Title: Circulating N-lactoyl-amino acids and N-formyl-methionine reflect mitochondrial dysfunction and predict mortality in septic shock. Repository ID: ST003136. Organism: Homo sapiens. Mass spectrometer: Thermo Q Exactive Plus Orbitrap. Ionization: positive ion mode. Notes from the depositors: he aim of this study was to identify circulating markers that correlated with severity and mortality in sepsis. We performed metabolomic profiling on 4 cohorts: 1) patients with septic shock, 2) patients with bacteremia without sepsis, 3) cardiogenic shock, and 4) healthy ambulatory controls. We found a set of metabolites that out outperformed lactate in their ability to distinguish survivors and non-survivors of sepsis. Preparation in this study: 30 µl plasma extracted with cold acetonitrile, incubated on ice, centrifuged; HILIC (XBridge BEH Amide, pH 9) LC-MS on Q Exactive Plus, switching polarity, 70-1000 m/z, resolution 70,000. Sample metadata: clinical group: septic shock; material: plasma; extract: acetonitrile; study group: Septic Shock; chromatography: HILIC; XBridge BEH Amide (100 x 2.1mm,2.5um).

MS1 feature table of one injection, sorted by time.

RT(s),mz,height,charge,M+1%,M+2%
235,181.086,7.7e5,-,-,-
235,110.036,7.6e5,-,-,-
235,122.036,6.8e5,-,-,-
235,171.063,6.6e5,-,-,-
235,95.049,4.8e5,-,-,-
235,137.060,4.7e5,-,-,-
235,123.044,4.1e5,-,-,-
235,106.065,3.7e5,-,-,-
235,357.050,3.1e5,-,-,-
235,401.180,2.2e5,-,-,-
235,149.081,1.9e5,-,-,-
235,264.163,1.7e5,-,-,-
235,103.054,1.6e5,-,-,-
235,376.107,1.5e5,-,-,-
235,488.188,1.5e5,-,-,-
236,326.196,1.3e6,1,17,-
236,186.113,1.1e6,1,11,-
236,376.269,9.1e5,1,22,-
236,237.087,8.2e5,-,-,-
236,207.077,5.0e5,-,-,-
236,197.102,4.1e5,-,-,-
236,301.176,4.0e5,-,-,-
236,216.123,3.9e5,-,-,-
236,659.206,3.5e5,-,-,-
236,203.082,3.5e5,-,-,-
236,157.076,3.4e5,-,-,-
236,537.233,3.2e5,-,-,-
236,220.129,3.1e5,-,-,-
236,175.087,2.6e5,-,-,-
236,247.140,2.6e5,-,-,-
236,291.119,2.4e5,-,-,-
236,208.100,1.7e5,-,-,-
236,132.044,1.7e5,-,-,-
236,361.066,1.6e5,-,-,-
236,299.106,1.5e5,-,-,-
236,172.072,1.4e5,-,-,-
236,134.027,1.3e5,-,-,-
236,727.112,1.2e5,-,-,-
237,321.156,1.2e6,1,17,13
237,194.066,7.5e5,-,-,-
237,152.071,5.8e5,-,-,-
237,339.048,4.5e5,-,-,-
237,211.069,4.5e5,-,-,-
237,301.059,4.4e5,-,-,-
237,250.111,4.1e5,-,-,-
237,308.160,4.0e5,-,-,-
237,265.071,2.3e5,-,-,-
237,294.052,2.3e5,-,-,-
237,239.049,2.2e5,-,-,-
237,232.100,2.0e5,-,-,-
237,346.150,2.0e5,-,-,-
237,272.093,1.9e5,-,-,-
237,376.161,1.8e5,-,-,-
237,283.081,1.8e5,-,-,-
237,444.223,1.5e5,-,-,-
237,255.072,1.4e5,-,-,-
237,501.263,1.3e5,-,-,-
239,328.103,1.9e6,1,17,-
239,311.160,1.5e6,1,15,-
239,183.069,9.1e5,-,-,-
239,100.076,7.6e5,-,-,-
239,374.254,7.2e5,1,20,-
239,174.113,5.9e5,-,-,-
239,138.091,5.8e5,-,-,-
239,275.106,4.8e5,-,-,-
239,313.101,4.4e5,-,-,-
239,269.150,3.9e5,-,-,-
239,319.069,3.2e5,-,-,-
239,474.322,3.1e5,1,33,-
239,297.088,2.9e5,-,-,-
239,208.118,2.8e5,-,-,-
239,205.051,2.5e5,-,-,-
239,333.142,1.9e5,-,-,-
239,295.075,1.9e5,-,-,-
239,317.056,1.5e5,-,-,-
240,308.056,2.3e6,1,14,-
240,302.196,1.3e6,1,16,-
240,158.027,1.3e6,-,-,-
240,286.075,1.0e6,-,-,-
240,160.133,7.8e5,-,-,-
240,493.126,7.4e5,-,-,-
240,195.088,3.8e5,-,-,-
240,304.129,2.3e5,-,-,-
240,290.196,2.1e5,-,-,-
240,73.076,1.9e5,-,-,-
240,235.058,1.8e5,-,-,-
240,104.992,1.8e5,-,-,-
241,490.164,1.0e6,-,-,-
241,344.128,6.5e5,-,-,-
241,199.108,4.9e5,-,-,-
241,346.223,4.7e5,1,18,-
241,204.087,4.5e5,-,-,-
241,252.196,4.4e5,2,37,-
241,212.103,3.4e5,-,-,-
241,250.038,3.3e5,-,-,-
241,467.192,3.2e5,-,-,-
241,228.087,2.0e5,-,-,-
241,222.097,1.9e5,-,-,-
241,205.086,1.8e5,-,-,-
241,130.123,1.7e5,-,-,-
242,460.138,8.4e5,-,-,-
242,176.038,8.2e5,-,-,-
242,227.079,4.7e5,-,-,-
242,280.049,4.6e5,-,-,-
242,428.301,4.5e5,1,22,-
242,135.065,2.7e5,-,-,-
242,439.182,2.5e5,-,-,-
242,437.167,2.1e5,-,-,-
242,152.092,1.9e5,-,-,-
242,117.055,1.7e5,-,-,-
242,503.384,1.4e5,-,-,-
242,273.090,1.3e5,-,-,-
243,159.092,1.6e6,-,-,-
243,467.152,6.9e5,-,-,-
243,196.108,6.9e5,-,-,-
243,251.128,6.3e5,-,-,-
243,176.128,5.9e5,-,-,-
243,176.069,5.9e5,-,-,-
243,132.081,5.3e5,-,-,-
243,229.118,4.5e5,-,-,-
243,269.139,4.0e5,-,-,-
243,335.073,3.9e5,-,-,-
243,312.119,3.3e5,-,-,-
243,115.039,2.9e5,-,-,-
243,206.095,2.8e5,-,-,-
243,97.028,2.4e5,-,-,-
243,152.107,1.9e5,-,-,-
243,202.144,1.6e5,-,-,-
243,168.102,1.3e5,-,-,-
244,462.197,2.4e6,1,21,-
244,146.060,1.3e6,1,7,-
244,351.031,9.4e5,-,-,-
244,343.198,6.4e5,-,-,-
244,273.144,5.8e5,-,-,-
244,130.065,4.8e5,-,-,-
244,507.274,4.3e5,-,-,-
244,209.117,4.2e5,-,-,-
244,307.126,4.2e5,-,-,-
244,526.300,3.8e5,-,-,-
244,344.102,3.5e5,-,-,-
244,172.060,3.3e5,-,-,-
244,331.227,2.7e5,-,-,-
244,310.092,2.5e5,-,-,-
244,268.104,2.5e5,-,-,-
244,356.035,2.5e5,-,-,-
244,211.119,2.3e5,-,-,-
244,170.060,2.2e5,-,-,-
244,117.057,1.9e5,-,-,-
244,115.054,1.6e5,-,-,-
244,427.160,1.5e5,-,-,-
244,143.073,1.5e5,-,-,-
246,271.075,1.5e6,-,-,-
246,420.186,1.1e6,1,22,-
246,144.081,1.0e6,1,10,-
246,126.012,6.6e5,-,-,-
246,708.359,5.9e5,1,37,-
246,329.159,4.5e5,-,-,-
246,260.047,3.6e5,-,-,-
246,556.276,3.6e5,-,-,-
246,267.123,3.1e5,-,-,-
246,610.249,2.4e5,-,-,-
246,488.187,2.2e5,-,-,-
246,311.149,2.1e5,-,-,-
246,159.029,2.0e5,-,-,-
246,142.065,1.8e5,-,-,-
246,183.102,1.5e5,-,-,-
247,131.049,2.2e6,-,-,-
247,110.036,1.6e6,-,-,-
247,121.028,1.6e6,-,-,-
247,91.054,1.5e6,-,-,-
247,293.044,1.5e6,-,-,-
247,122.036,1.5e6,-,-,-
247,134.060,1.3e6,-,-,-
247,181.086,1.2e6,-,-,-
247,135.080,1.1e6,-,-,-
247,95.049,1.0e6,-,-,-
247,121.065,1.0e6,-,-,-
247,167.084,9.4e5,-,-,-
247,137.060,7.0e5,-,-,-
247,123.044,6.9e5,-,-,-
247,606.175,6.7e5,-,-,-
247,190.086,6.4e5,-,-,-
247,196.060,6.2e5,-,-,-
247,771.231,5.5e5,-,-,-
247,98.060,5.1e5,-,-,-
247,261.090,5.1e5,-,-,-
247,106.065,4.9e5,-,-,-
247,377.079,4.5e5,-,-,-
247,105.070,4.3e5,-,-,-
247,311.123,4.1e5,-,-,-
247,441.096,3.8e5,-,-,-
247,141.018,3.6e5,-,-,-
247,85.076,3.4e5,-,-,-
247,102.046,2.5e5,-,-,-
247,148.076,2.2e5,-,-,-
247,98.037,2.1e5,-,-,-
247,97.065,1.9e5,-,-,-
247,93.034,1.9e5,-,-,-
247,240.123,1.8e5,-,-,-
247,79.054,1.8e5,-,-,-
247,119.073,1.7e5,-,-,-
247,75.068,1.6e5,-,-,-
247,221.078,1.5e5,-,-,-
247,483.635,1.4e5,-,-,-
248,192.065,2.2e6,1,9,-
248,149.060,2.1e6,1,11,-
248,115.075,8.4e5,-,-,-
248,136.076,7.8e5,-,-,-
248,170.063,6.5e5,-,-,-
248,207.113,6.0e5,-,-,-
248,121.078,5.2e5,-,-,-
248,198.062,5.1e5,-,-,-
248,222.079,4.8e5,-,-,-
248,360.092,3.9e5,-,-,-
248,595.349,3.8e5,1,42,-
248,331.150,3.6e5,-,-,-
248,250.111,3.3e5,-,-,-
248,234.167,2.9e5,-,-,-
248,257.113,2.7e5,-,-,-
248,622.363,2.6e5,-,-,-
248,360.224,2.4e5,-,-,-
248,186.032,2.3e5,-,-,-
248,245.150,2.0e5,-,-,-
248,174.055,1.8e5,-,-,-
248,282.133,1.8e5,-,-,-
248,478.258,1.4e5,-,-,-
249,489.198,2.0e6,-,-,-
249,593.333,1.6e6,1,31,-
249,354.177,1.4e6,-,-,-
249,485.203,1.4e6,1,34,-
249,84.044,9.6e5,-,-,-
249,646.416,8.4e5,1,50,-
249,264.087,7.9e5,-,-,-
249,578.338,7.6e5,-,-,-
249,183.076,7.3e5,-,-,-
249,129.066,6.9e5,-,-,-
249,385.143,6.7e5,-,-,-
249,152.071,4.3e5,-,-,-
249,206.045,4.2e5,-,-,-
249,794.468,3.8e5,1,36,-
249,147.076,3.6e5,-,-,-
249,371.124,3.2e5,-,-,-
249,330.166,3.2e5,-,-,-
249,546.327,2.9e5,-,-,-
249,86.060,2.7e5,-,-,-
249,160.096,2.5e5,-,-,-
249,188.034,2.3e5,-,-,-
249,120.045,2.2e5,-,-,-
249,217.119,1.8e5,-,-,-
249,464.202,1.8e5,-,-,-
250,296.149,2.2e6,-,-,-
250,300.181,1.8e6,1,15,-
250,534.312,1.6e6,1,27,-
250,677.216,1.4e6,1,34,-
250,313.085,1.2e6,-,-,-
250,319.069,8.9e5,1,11,-
250,591.317,8.7e5,1,47,-
250,164.038,8.6e5,-,-,-
250,155.045,7.4e5,-,-,-
250,85.028,6.0e5,-,-,-
250,293.128,4.1e5,-,-,-
250,393.042,3.8e5,-,-,-
250,290.135,3.7e5,-,-,-
250,242.046,3.6e5,-,-,-
250,313.143,2.9e5,-,-,-
250,257.056,2.8e5,-,-,-
250,495.242,2.8e5,-,-,-
250,122.027,2.6e5,-,-,-
250,149.019,2.6e5,-,-,-
250,173.081,1.8e5,-,-,-
250,109.040,1.6e5,-,-,-
250,88.039,1.5e5,-,-,-
250,101.071,1.5e5,-,-,-
250,651.371,1.5e5,-,-,-
251,154.061,2.2e6,-,-,-
251,256.118,2.1e6,1,14,-
251,141.102,1.7e6,1,7,-
251,304.212,1.1e6,1,15,-
251,326.146,7.9e5,-,-,-
251,154.050,6.3e5,-,-,-
251,173.092,2.9e5,-,-,-
251,282.028,2.5e5,-,-,-
251,419.092,2.2e5,-,-,-
251,233.152,2.2e5,-,-,-
251,629.388,2.2e5,-,-,-
251,231.074,1.8e5,-,-,-
251,159.076,1.5e5,-,-,-
253,182.102,1.0e6,-,-,-
253,309.142,9.4e5,-,-,-
253,356.072,8.6e5,-,-,-
253,345.213,8.0e5,-,-,-
253,219.098,7.3e5,-,-,-
253,419.118,5.7e5,-,-,-
253,289.049,5.2e5,-,-,-
253,451.215,5.1e5,-,-,-
253,149.023,4.3e5,-,-,-
253,162.076,3.6e5,-,-,-
253,358.068,3.0e5,-,-,-
253,385.207,2.7e5,-,-,-
253,303.085,2.7e5,-,-,-
253,176.092,2.1e5,-,-,-
253,337.141,2.0e5,-,-,-
253,223.021,1.8e5,-,-,-
253,203.032,1.6e5,-,-,-
253,477.171,1.5e5,-,-,-
253,167.034,1.4e5,-,-,-
253,169.049,1.3e5,-,-,-
254,407.189,1.8e6,-,-,-
254,412.208,1.1e6,1,19,-
254,165.076,6.8e5,-,-,-
254,361.246,6.1e5,2,45,-
254,412.196,3.7e5,-,-,-
254,423.163,2.9e5,-,-,-
254,550.213,2.7e5,-,-,-
254,101.060,2.5e5,-,-,-
254,238.119,2.4e5,-,-,-
254,351.158,2.3e5,-,-,-
254,131.278,2.2e5,-,-,-
254,526.192,1.7e5,-,-,-
254,760.484,1.6e5,-,-,-
254,209.040,1.5e5,-,-,-
255,188.092,1.1e6,-,-,-
255,341.181,9.9e5,-,-,-
255,194.102,8.6e5,-,-,-
255,558.291,6.8e5,-,-,-
255,340.103,6.0e5,-,-,-
255,527.191,4.7e5,-,-,-
255,173.129,4.1e5,-,-,-
255,490.191,3.5e5,-,-,-
255,170.081,3.3e5,-,-,-
255,161.092,3.2e5,-,-,-
255,208.118,2.2e5,-,-,-
255,346.113,2.1e5,-,-,-
255,202.071,1.9e5,-,-,-
255,185.045,1.6e5,-,-,-
255,308.965,1.4e5,-,-,-
255,809.302,1.3e5,-,-,-
256,378.139,1.7e6,-,-,-
256,184.064,1.2e6,-,-,-
256,492.208,1.2e6,1,23,-
256,190.107,9.8e5,1,10,-
256,428.249,9.1e5,-,-,-
256,168.069,7.6e5,-,-,-
256,335.110,5.6e5,-,-,-
256,942.941,4.7e5,1,34,-
256,376.123,4.1e5,-,-,-
256,237.087,3.6e5,-,-,-
256,146.118,3.5e5,-,-,-
256,381.079,2.9e5,-,-,-
256,185.081,2.4e5,-,-,-
256,315.159,2.4e5,-,-,-
256,366.187,2.1e5,-,-,-
256,402.285,2.0e5,-,-,-
256,216.084,1.7e5,-,-,-
256,370.207,1.5e5,-,-,-
256,306.166,1.4e5,-,-,-
256,256.104,1.3e5,-,-,-
257,705.432,1.2e6,1,39,-
257,257.074,3.7e5,-,-,-
257,132.066,3.6e5,-,-,-
257,355.207,3.5e5,-,-,-
257,674.374,3.2e5,1,45,-
257,799.843,3.1e5,-,-,-
257,286.115,2.9e5,-,-,-
257,167.093,2.9e5,-,-,-
257,266.106,2.0e5,-,-,-
257,100.993,1.9e5,-,-,-
257,261.095,1.8e5,-,-,-
257,97.076,1.7e5,-,-,-
257,150.091,1.5e5,-,-,-
257,192.160,1.5e5,-,-,-
258,267.059,2.0e6,1,10,-
258,230.139,9.9e5,1,10,-
258,560.307,9.0e5,-,-,-
258,777.861,8.9e5,1,25,-
258,327.155,6.4e5,-,-,-
258,306.137,5.7e5,-,-,-
258,196.061,4.1e5,-,-,-
258,144.102,3.8e5,-,-,-
258,121.029,3.6e5,-,-,-
258,331.227,2.5e5,-,-,-
258,90.055,2.2e5,-,-,-
258,369.129,2.2e5,-,-,-
258,313.216,2.1e5,-,-,-
258,203.103,2.1e5,-,-,-
258,290.113,2.0e5,-,-,-
258,93.057,2.0e5,-,-,-
258,565.262,1.8e5,-,-,-
258,501.139,1.5e5,-,-,-
260,245.077,2.1e6,1,12,-
260,318.118,2.0e6,1,12,-
260,311.181,1.7e6,-,-,-
260,432.143,1.3e6,-,-,-
260,186.113,1.1e6,-,-,-
260,396.043,8.6e5,1,18,-
260,291.084,8.1e5,-,-,-
260,582.127,7.8e5,-,-,-
260,209.056,5.6e5,-,-,-
260,313.187,5.3e5,-,-,-
260,384.223,5.2e5,-,-,-
